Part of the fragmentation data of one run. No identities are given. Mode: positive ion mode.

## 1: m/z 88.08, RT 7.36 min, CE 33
peak 86.82 9.9; peak 87.89 100.0

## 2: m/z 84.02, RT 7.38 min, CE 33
peak 83.93 100.0

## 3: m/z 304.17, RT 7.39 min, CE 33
peak 199.05 18.2; peak 286.19 20.0; peak 286.94 100.0

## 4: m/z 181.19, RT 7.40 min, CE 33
peak 132.12 3.9; peak 133.03 60.1; peak 134.07 100.0; peak 135.06 29.7
peak 136.00 3.0; peak 162.04 7.1; peak 163.02 26.4; peak 164.18 4.3

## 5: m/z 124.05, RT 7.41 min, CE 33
peak 67.90 8.5; peak 106.10 5.1; peak 106.96 100.0; peak 123.90 68.9

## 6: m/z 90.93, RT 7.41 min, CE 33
peak 72.91 5.3; peak 73.89 3.1; peak 91.03 100.0

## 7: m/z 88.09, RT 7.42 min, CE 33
peak 86.85 7.6; peak 87.91 100.0

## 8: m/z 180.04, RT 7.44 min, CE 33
peak 122.80 5.3; peak 132.02 13.4; peak 133.05 75.6; peak 134.02 82.9
peak 135.01 27.1; peak 151.08 8.2; peak 152.07 5.0; peak 161.00 14.9
peak 161.99 28.4; peak 163.01 100.0; peak 179.91 4.2

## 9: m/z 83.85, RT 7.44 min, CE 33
peak 83.82 100.0

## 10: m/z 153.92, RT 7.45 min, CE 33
peak 107.00 3.8; peak 124.89 5.2; peak 135.10 24.8; peak 135.91 100.0
peak 137.00 5.7; peak 153.85 5.1

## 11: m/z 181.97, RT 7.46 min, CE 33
peak 132.84 47.9; peak 133.97 100.0; peak 134.98 39.7; peak 135.92 4.6
peak 161.94 3.3; peak 163.16 7.9; peak 163.91 30.9; peak 164.96 3.6

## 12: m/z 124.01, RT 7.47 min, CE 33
peak 67.88 8.0; peak 106.85 100.0; peak 123.95 77.7

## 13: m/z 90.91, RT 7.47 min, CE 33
peak 72.90 4.9; peak 90.91 100.0

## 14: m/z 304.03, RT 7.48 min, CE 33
peak 199.11 20.4; peak 285.50 5.2; peak 286.38 26.0; peak 287.07 100.0

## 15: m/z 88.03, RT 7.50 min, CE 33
peak 86.89 8.1; peak 87.90 100.0

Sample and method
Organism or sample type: Nicotiana tabacum
Sample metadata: strain: White Burley; method: LC-MS positive ion mode, Thermo LTQ; material: leaf
Dataset: M-CMV infected Nicotiana tabacum
Repository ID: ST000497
